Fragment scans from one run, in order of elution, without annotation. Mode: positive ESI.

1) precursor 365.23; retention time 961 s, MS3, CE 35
185.0777 (2),
203.0513 (8),
245.1871 (8),
275.2480 (3),
305.1010 (100),
317.1422 (4),
347.1487 (68)

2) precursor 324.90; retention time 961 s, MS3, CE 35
144.8698 (42),
162.6071 (22),
247.1472 (100),
307.1475 (19)

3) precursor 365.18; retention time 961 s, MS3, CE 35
304.9396 (52),
306.2301 (41),
346.8502 (100)

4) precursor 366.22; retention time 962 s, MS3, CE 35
306.0737 (100),
348.5072 (15)

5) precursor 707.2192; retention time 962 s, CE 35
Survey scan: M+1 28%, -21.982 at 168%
365.1541 (100)

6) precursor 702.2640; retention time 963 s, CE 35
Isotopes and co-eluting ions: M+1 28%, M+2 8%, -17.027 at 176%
624.1832 (100)

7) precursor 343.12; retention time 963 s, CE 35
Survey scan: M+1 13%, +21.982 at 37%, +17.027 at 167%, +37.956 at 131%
162.9895 (10),
288.1406 (3),
288.7832 (6),
325.1065 (100),
327.0771 (8)

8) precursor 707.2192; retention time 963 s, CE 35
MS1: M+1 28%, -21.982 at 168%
365.2643 (100),
366.2853 (49)

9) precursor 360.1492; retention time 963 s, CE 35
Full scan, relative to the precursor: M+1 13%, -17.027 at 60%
281.2100 (8),
287.2896 (6),
289.3307 (3),
290.2761 (2),
325.9520 (13),
341.8197 (5),
343.3951 (17),
344.0847 (100),
353.1108 (11)

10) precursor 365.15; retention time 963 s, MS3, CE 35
154.7245 (3),
185.2754 (2),
202.9688 (14),
245.2265 (5),
287.2149 (7),
305.1893 (100),
317.2098 (4),
335.2687 (9),
347.3278 (59)

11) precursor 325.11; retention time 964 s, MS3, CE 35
125.2066 (23),
145.7263 (62),
177.0111 (21),
239.0551 (46),
251.1746 (19),
271.0874 (100)

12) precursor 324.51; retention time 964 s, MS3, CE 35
270.6834 (58),
307.1472 (100)

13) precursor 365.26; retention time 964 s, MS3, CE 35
203.0440 (17),
245.0779 (3),
305.0783 (100),
305.9793 (17),
318.8133 (26),
347.2454 (31),
348.1759 (44),
356.6462 (15)

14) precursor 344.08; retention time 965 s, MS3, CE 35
162.7025 (42),
326.1338 (100)

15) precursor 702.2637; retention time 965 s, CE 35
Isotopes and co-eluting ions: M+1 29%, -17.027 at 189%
441.6189 (45),
684.1548 (100)

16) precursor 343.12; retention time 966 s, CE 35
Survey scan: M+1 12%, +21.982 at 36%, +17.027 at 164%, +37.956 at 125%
144.9338 (2),
162.8842 (9),
307.1269 (4),
324.9403 (100),
327.3351 (10)

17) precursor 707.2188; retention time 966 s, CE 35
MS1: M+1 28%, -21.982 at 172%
261.2871 (3),
304.9555 (3),
365.2583 (100),
366.2968 (49),
516.1489 (4),
670.1145 (3)

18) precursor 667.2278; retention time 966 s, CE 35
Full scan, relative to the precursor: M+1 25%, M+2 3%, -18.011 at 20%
324.8403 (25),
342.9138 (69),
451.0847 (23),
486.2527 (25),
486.9408 (16),
564.0529 (46),
577.2089 (18),
649.0449 (100)

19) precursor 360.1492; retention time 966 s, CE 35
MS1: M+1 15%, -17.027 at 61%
162.8983 (4),
268.9648 (4),
272.0679 (22),
282.8708 (2),
285.2337 (2),
307.8039 (5),
325.7300 (20),
342.7555 (13),
343.9474 (100),
353.1897 (31)

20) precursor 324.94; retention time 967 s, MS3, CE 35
162.8564 (87),
241.3875 (100),
246.9623 (47)

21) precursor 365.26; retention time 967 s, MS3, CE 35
276.0903 (48),
305.1559 (100),
306.2270 (54),
347.0707 (90)

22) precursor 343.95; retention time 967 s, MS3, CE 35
217.8386 (100),
287.4011 (52),
326.2955 (82)

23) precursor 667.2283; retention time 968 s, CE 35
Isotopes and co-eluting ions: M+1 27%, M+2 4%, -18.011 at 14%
325.0849 (62),
547.3387 (68),
649.2869 (100)

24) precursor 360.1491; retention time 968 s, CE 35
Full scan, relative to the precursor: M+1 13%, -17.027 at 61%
231.2359 (2),
281.3358 (5),
289.1868 (3),
306.1034 (3),
307.9205 (12),
332.3546 (34),
339.6806 (3),
343.4172 (77),
344.1631 (100),
353.3191 (13)

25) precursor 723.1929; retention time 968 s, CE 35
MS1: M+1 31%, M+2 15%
337.3691 (27),
382.3523 (29),
383.3206 (29),
553.4134 (46),
627.3564 (100)

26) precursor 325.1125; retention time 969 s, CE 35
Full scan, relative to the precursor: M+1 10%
162.9231 (6),
268.1752 (100),
269.2373 (60),
288.9080 (3),
307.0664 (4)

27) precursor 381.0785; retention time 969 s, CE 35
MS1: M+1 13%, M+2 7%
149.9252 (4),
189.8886 (3),
220.0388 (100),
292.1199 (13),
329.2260 (8),
340.1793 (5),
354.3812 (15),
364.0558 (19),
373.3553 (27)

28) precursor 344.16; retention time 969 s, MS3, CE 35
181.9174 (11),
263.3203 (27),
326.1197 (100)

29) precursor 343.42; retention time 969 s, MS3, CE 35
246.3609 (100)

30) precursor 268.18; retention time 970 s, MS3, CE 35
104.8144 (3),
156.1409 (2),
184.1287 (2),
212.0756 (100),
213.1738 (3),
252.3187 (2)

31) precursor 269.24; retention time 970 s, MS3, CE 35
210.2265 (8),
212.3844 (45),
213.1189 (100),
253.2499 (16)

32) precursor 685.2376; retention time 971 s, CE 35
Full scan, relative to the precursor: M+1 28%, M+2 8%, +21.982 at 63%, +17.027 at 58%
324.9742 (11),
325.8439 (20),
343.0135 (32),
506.1048 (46),
587.8331 (22),
609.1520 (8),
626.4164 (12),
668.0241 (100)

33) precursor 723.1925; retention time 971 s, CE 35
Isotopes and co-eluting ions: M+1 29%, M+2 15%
189.1313 (8),
381.1265 (22),
382.2504 (31),
425.7283 (38),
432.2563 (30),
454.9868 (8),
522.3680 (15),
552.8503 (100)

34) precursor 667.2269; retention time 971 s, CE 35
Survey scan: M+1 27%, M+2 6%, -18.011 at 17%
325.0623 (78),
343.0318 (19),
486.8657 (65),
538.9650 (90),
631.0037 (40),
649.0379 (100)

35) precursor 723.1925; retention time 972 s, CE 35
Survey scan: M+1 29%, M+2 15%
373.0478 (9),
382.2345 (30),
383.0701 (33),
406.3457 (9),
500.4460 (7),
523.7949 (41),
532.9767 (19),
555.2932 (26),
563.0227 (22),
627.4464 (100),
706.3852 (45)

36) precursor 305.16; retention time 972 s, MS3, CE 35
185.0839 (3),
245.0008 (100)

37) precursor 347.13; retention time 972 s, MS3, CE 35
185.0558 (67),
203.1293 (97),
317.2518 (100),
329.1115 (65)

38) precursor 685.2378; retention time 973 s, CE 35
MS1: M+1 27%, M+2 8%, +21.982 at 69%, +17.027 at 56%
343.1630 (40),
344.0659 (16),
596.0840 (23),
649.6441 (16),
668.1025 (100)

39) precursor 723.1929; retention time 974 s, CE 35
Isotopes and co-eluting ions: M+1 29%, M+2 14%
380.9973 (100),
382.0765 (32),
441.9777 (30),
485.7015 (13),
532.1003 (21),
552.1497 (31),
566.0182 (35),
625.8929 (43)

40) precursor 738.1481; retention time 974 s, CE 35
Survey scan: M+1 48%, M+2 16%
234.1385 (8),
396.1793 (10),
438.2760 (16),
453.8715 (3),
456.1381 (100),
496.5657 (7),
522.3252 (12),
619.1590 (11),
630.1438 (10),
648.1749 (8),
679.2903 (11),
692.1835 (10),
702.0970 (5),
720.1212 (16)

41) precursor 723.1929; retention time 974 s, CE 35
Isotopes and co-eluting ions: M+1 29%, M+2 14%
439.7397 (11),
441.3973 (7),
538.4920 (45),
608.9717 (27),
627.2096 (100),
652.2321 (12),
720.1674 (8)

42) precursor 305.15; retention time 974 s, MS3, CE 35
143.0288 (5),
202.9759 (4),
241.2327 (3),
245.1291 (100),
275.2965 (9),
276.9914 (3),
287.1330 (6)

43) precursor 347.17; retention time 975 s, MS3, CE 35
184.9992 (66),
203.0835 (39),
317.1435 (100)

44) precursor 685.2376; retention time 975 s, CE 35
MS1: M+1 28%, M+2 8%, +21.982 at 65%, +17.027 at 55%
220.8106 (29),
324.9293 (10),
342.7438 (53),
344.0009 (69),
421.9723 (9),
493.9489 (100),
505.6967 (59),
577.4864 (17),
650.3038 (68),
668.0008 (82)

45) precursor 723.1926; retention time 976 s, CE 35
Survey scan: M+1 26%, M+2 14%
381.4362 (97),
633.5751 (100)

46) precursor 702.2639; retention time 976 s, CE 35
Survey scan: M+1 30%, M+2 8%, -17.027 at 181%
185.9502 (61),
540.7318 (100),
545.1638 (89),
643.1028 (26),
684.2972 (59),
685.6633 (24)

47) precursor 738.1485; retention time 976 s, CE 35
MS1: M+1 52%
379.2250 (21),
456.2167 (52),
582.0275 (8),
618.7379 (39),
720.2255 (100)

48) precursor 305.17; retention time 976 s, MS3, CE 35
184.9388 (4),
245.0201 (100),
274.9864 (4),
287.1251 (6)

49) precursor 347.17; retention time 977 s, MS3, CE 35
185.0577 (20),
203.0992 (26),
259.1526 (31),
288.3163 (82),
317.2850 (100),
329.4562 (43)

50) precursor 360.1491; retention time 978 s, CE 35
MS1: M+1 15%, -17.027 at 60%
162.8603 (4),
271.0023 (2),
324.9162 (24),
343.0735 (100)

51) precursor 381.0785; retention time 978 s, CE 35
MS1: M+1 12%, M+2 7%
147.9213 (81),
261.0647 (23),
291.1648 (23),
300.0713 (38),
321.0264 (100)

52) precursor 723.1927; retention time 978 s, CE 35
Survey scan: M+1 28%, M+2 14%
269.8482 (7),
381.1266 (100),
410.3106 (3),
537.7868 (8),
560.3033 (7)

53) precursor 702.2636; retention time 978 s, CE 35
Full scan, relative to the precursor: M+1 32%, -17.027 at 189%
221.2956 (14),
362.2844 (24),
571.4125 (100),
686.6700 (23)

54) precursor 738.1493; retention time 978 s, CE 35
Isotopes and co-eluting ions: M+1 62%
378.3300 (10),
438.2776 (28),
456.2086 (100),
504.1238 (27),
517.2252 (10),
540.3832 (23),
679.1219 (34),
696.5551 (6),
720.4448 (6)

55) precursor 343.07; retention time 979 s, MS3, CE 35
306.6794 (3),
324.8981 (100)

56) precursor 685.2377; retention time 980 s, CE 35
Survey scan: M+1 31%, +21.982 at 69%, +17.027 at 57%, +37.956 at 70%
306.8383 (20),
324.8451 (48),
343.2508 (38),
402.9214 (15),
648.6255 (67),
666.8298 (100)

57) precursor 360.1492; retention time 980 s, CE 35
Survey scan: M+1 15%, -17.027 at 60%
162.8358 (4),
180.8957 (2),
288.7767 (2),
306.9350 (6),
324.8361 (23),
342.9517 (100)

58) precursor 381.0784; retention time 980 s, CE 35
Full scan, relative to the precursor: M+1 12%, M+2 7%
295.3370 (100),
335.2009 (82)

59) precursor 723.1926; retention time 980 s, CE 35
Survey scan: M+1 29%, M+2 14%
381.0433 (100),
441.0615 (71)

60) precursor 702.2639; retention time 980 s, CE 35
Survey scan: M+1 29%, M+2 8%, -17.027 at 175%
686.4544 (100)

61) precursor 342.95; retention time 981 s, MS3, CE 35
324.8379 (100)

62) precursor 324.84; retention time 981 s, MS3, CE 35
162.9149 (100)

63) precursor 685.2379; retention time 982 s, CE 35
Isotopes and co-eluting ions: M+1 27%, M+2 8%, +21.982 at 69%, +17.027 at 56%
311.3030 (4),
325.1702 (4),
342.7607 (20),
486.1934 (3),
504.9277 (6),
648.6699 (19),
666.6666 (100),
667.4290 (12)

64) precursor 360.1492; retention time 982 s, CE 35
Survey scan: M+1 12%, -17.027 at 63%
325.1259 (10),
342.8968 (100)

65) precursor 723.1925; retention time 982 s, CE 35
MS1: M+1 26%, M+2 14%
381.0934 (100),
573.3465 (6)

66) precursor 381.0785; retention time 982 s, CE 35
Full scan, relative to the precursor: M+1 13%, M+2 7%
180.0224 (8),
290.3167 (100),
291.0905 (23),
307.3449 (24),
331.1465 (18),
335.3669 (38),
340.0896 (38)

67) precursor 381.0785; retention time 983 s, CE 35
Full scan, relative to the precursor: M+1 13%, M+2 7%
174.9341 (4),
220.2043 (100),
291.7714 (4),
321.8468 (2),
322.9254 (8),
326.7459 (7),
373.3336 (10)

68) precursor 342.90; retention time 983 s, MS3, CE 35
162.9029 (33),
324.9579 (100)

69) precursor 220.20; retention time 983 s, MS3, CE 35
64.1402 (13),
71.6263 (14),
89.8996 (23),
172.8695 (12),
173.7104 (27),
184.2200 (100),
202.2163 (65)

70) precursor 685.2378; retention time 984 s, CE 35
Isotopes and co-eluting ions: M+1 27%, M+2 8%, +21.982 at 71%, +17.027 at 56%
324.8226 (72),
487.2505 (8),
631.2522 (11),
667.0541 (100)

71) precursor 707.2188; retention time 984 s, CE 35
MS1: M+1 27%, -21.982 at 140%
365.2714 (100)

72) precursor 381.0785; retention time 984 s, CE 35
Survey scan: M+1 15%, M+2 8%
159.1650 (8),
173.9957 (2),
184.0891 (4),
220.1947 (100),
231.1468 (3),
322.1514 (11),
338.0323 (12),
340.2167 (22),
362.9445 (6),
364.2384 (4),
373.2211 (22)

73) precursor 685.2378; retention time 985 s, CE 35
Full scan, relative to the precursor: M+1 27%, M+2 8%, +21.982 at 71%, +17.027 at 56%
273.2577 (31),
326.7597 (38),
342.8790 (27),
405.4055 (56),
441.0859 (28),
488.0737 (65),
495.0299 (29),
555.8354 (100),
668.5234 (37)

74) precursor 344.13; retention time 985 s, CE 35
104.0704 (6),
163.8570 (9),
307.1375 (6),
325.8974 (100),
327.2399 (13),
337.6834 (29)

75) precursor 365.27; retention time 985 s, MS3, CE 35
185.2445 (32),
203.0013 (14),
257.8789 (3),
305.1066 (100),
347.1092 (86)

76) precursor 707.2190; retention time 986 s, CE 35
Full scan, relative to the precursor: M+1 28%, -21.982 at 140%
365.2259 (100)

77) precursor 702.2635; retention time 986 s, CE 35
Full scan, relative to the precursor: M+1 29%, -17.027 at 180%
683.9256 (100)

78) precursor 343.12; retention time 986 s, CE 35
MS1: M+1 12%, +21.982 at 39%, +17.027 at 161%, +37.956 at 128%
163.0146 (11),
180.9632 (4),
270.9929 (2),
307.1195 (3),
324.9405 (100)

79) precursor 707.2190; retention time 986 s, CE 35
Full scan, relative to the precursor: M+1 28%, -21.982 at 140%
365.2005 (100),
366.2945 (33)

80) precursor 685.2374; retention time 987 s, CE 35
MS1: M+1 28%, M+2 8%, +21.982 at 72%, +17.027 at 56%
495.0880 (49),
651.1634 (100),
668.8484 (25)

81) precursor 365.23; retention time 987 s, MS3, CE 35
184.8475 (5),
202.9715 (10),
233.5491 (16),
244.9189 (5),
262.5286 (3),
305.2108 (98),
347.1095 (100)

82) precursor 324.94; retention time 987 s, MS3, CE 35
162.8150 (100),
255.3540 (8),
306.9144 (11)

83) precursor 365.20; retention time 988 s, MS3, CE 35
185.0792 (27),
202.9398 (45),
204.2511 (17),
305.2195 (100),
347.3303 (86),
348.1625 (11)

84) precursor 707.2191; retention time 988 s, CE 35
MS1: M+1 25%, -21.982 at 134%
365.2766 (100),
536.2180 (3)

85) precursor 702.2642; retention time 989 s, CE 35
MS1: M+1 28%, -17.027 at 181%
426.7804 (19),
479.4256 (100),
564.6639 (55),
608.0740 (42)

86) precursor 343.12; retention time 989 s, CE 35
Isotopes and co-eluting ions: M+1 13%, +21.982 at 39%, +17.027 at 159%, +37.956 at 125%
126.9614 (4),
163.0026 (13),
180.8539 (4),
271.0797 (3),
288.2947 (7),
324.3831 (21),
325.0738 (100),
326.9814 (6)

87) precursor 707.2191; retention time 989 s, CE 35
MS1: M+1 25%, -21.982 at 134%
365.1951 (100),
366.2712 (36),
675.8475 (5)

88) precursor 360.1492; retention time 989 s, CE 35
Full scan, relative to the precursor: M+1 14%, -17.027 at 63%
272.0104 (5),
281.0791 (3),
325.0752 (5),
325.8317 (4),
330.6699 (4),
332.2792 (5),
343.8927 (100),
353.2146 (8)

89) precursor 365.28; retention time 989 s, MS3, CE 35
203.0520 (16),
305.2628 (100),
347.2169 (63)

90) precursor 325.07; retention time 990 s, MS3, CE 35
126.5768 (39),
162.8464 (100)

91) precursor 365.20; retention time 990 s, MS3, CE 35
185.0653 (9),
185.7599 (2),
203.0508 (6),
203.9679 (3),
245.2414 (9),
275.0352 (3),
305.0927 (100),
306.0242 (5),
317.0904 (3),
335.4493 (7),
336.2145 (3),
347.1945 (96),
348.1710 (22)

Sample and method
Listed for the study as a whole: food metagenome, blank sample
MS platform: LTQ-FT (Thermo Fisher Scientific)
Sample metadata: organism: food metagenome; food: Yogurt
Dataset: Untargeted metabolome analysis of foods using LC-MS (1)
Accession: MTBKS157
